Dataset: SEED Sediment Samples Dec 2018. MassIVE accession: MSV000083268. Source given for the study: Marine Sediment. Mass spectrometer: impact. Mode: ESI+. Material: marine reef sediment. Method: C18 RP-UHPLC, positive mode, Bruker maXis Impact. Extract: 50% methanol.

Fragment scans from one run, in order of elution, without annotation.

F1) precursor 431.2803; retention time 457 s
    90.976;37
    158.963;29
    226.951;12
    311.296;8
    431.280;100

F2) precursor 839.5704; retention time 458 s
    158.965;6
    226.954;8
    294.936;4
    336.929;4
    839.570;100

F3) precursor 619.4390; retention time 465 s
    125.990;1
    269.936;1
    289.943;2
    290.928;1
    331.955;3
    332.938;1
    333.954;1
    351.961;2
    353.955;1
    373.965;1
    393.972;5
    395.965;2
    413.977;3
    415.969;3
    455.988;5
    457.982;1
    475.992;6
    477.990;10
    540.006;24
    541.007;2
    558.017;8
    619.440;100

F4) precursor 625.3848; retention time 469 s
    475.996;2
    477.990;4
    540.006;10
    541.009;3
    558.016;4
    622.029;100
    623.032;25
    625.383;2

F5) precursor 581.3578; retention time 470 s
    262.921;3
    581.359;100

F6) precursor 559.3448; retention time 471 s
    90.977;3
    95.086;2
    158.965;3
    216.918;3
    226.953;2
    559.345;100

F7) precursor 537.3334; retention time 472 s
    158.965;2
    194.933;2
    200.953;5
    216.925;2
    497.284;2
    537.331;100

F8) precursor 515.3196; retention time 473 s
    128.954;2
    515.319;100

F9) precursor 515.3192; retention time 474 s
    515.318;100

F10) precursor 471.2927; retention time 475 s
    80.947;19
    140.070;27
    200.952;100
    471.293;83

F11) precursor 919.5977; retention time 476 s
    90.976;3
    140.069;3
    158.962;2
    200.952;3
    226.952;6
    304.261;5
    308.270;2
    310.928;3
    378.912;2
    644.013;6
    919.595;100

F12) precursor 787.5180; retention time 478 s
    174.951;1
    200.951;1
    226.952;1
    310.929;1
    378.915;1
    787.517;100

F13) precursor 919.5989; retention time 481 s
    158.963;1
    216.920;2
    226.952;2
    378.922;1
    919.597;100

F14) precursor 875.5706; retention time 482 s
    158.964;1
    200.953;1
    216.925;1
    226.952;1
    875.570;100

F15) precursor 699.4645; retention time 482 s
    90.974;5
    158.965;6
    200.953;10
    216.923;6
    226.953;14
    300.897;4
    362.927;4
    644.008;4
    699.467;100

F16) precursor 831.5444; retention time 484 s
    158.967;1
    200.951;2
    216.922;3
    226.952;2
    352.910;1
    362.921;1
    420.892;1
    553.248;1
    831.545;100

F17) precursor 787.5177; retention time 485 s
    158.962;4
    226.950;4
    310.924;3
    378.910;2
    787.519;100

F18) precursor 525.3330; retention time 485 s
    283.260;5
    523.362;100
    525.335;100

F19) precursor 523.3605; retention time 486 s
    190.926;5
    283.260;9
    523.361;100

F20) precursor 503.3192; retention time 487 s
    283.264;5
    501.371;6
    503.318;100

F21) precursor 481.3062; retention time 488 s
    90.977;19
    158.960;11
    216.920;8
    481.305;100

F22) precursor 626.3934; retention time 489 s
    158.963;3
    226.952;4
    414.978;2
    455.991;2
    456.989;2
    457.987;2
    476.995;2
    477.989;4
    478.991;6
    540.003;3
    541.008;10
    542.009;3
    558.024;2
    559.027;4
    622.028;4
    623.031;100
    624.032;24
    626.390;12

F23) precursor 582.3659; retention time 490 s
    158.962;2
    309.278;3
    582.367;100

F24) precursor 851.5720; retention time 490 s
    90.977;1
    158.966;1
    174.948;1
    200.947;1
    216.926;1
    226.954;1
    256.246;1
    378.912;1
    659.279;1
    851.570;100

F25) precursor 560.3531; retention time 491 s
    218.916;2
    226.953;2
    309.278;2
    560.353;100

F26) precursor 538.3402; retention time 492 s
    200.950;5
    216.926;1
    218.924;1
    282.279;1
    309.282;2
    311.294;1
    535.341;1
    536.322;1
    538.340;100

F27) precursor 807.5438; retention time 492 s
    140.068;1
    200.954;3
    216.922;3
    226.952;4
    264.931;2
    336.926;2
    807.546;100

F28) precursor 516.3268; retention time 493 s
    309.275;3
    310.278;1
    516.327;100

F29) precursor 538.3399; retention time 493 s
    128.953;4
    158.966;4
    200.953;30
    216.923;8
    218.912;5
    226.956;6
    282.277;5
    283.291;4
    336.923;4
    538.340;100

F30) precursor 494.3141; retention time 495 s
    158.964;3
    226.949;3
    309.276;3
    494.314;100
